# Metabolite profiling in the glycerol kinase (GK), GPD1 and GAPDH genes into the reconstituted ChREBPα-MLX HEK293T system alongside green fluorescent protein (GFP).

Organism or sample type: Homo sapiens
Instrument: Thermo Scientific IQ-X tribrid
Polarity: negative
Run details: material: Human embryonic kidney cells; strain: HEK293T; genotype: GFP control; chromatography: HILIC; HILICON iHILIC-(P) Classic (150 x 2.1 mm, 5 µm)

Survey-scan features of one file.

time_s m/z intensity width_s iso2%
450 173.056 1.3e4 9 -
452 76.520 2.1e5 9 -
452 144.067 2.1e5 7 -
452 344.032 2.0e5 13 -
452 80.965 1.8e5 14 -
452 403.148 1.8e5 7 -
452 254.078 1.6e5 7 -
452 177.034 1.6e5 7 -
452 113.036 1.5e5 4 -
452 143.046 1.5e5 9 -
452 651.116 1.4e5 10 12
452 160.007 1.0e5 7 -
452 402.165 9.7e4 6 -
452 153.532 9.7e4 7 -
452 115.040 4.8e4 38 -
452 324.087 4.0e4 6 -
452 262.086 3.6e4 9 -
452 304.665 3.5e4 9 -
452 171.077 3.3e4 13 -
452 260.088 3.0e4 6 -
452 122.025 2.9e4 14 -
452 101.061 2.8e4 9 -
452 307.497 2.7e4 9 -
452 141.067 2.6e4 12 -
452 304.061 2.5e4 7 -
452 346.030 2.4e4 12 -
452 130.042 2.4e4 12 -
452 295.093 2.1e4 7 -
452 321.087 2.1e4 12 -
452 189.054 1.7e4 9 -
452 136.042 1.7e4 9 -
452 231.044 1.6e4 7 -
452 123.056 1.4e4 29 -
452 165.075 1.4e4 19 -
453 89.027 1.5e5 17 9
453 635.141 9.4e4 10 -
453 166.532 2.6e4 6 -
453 135.945 2.2e4 16 -
456 115.051 6.0e4 10 -
456 95.025 5.9e4 13 -
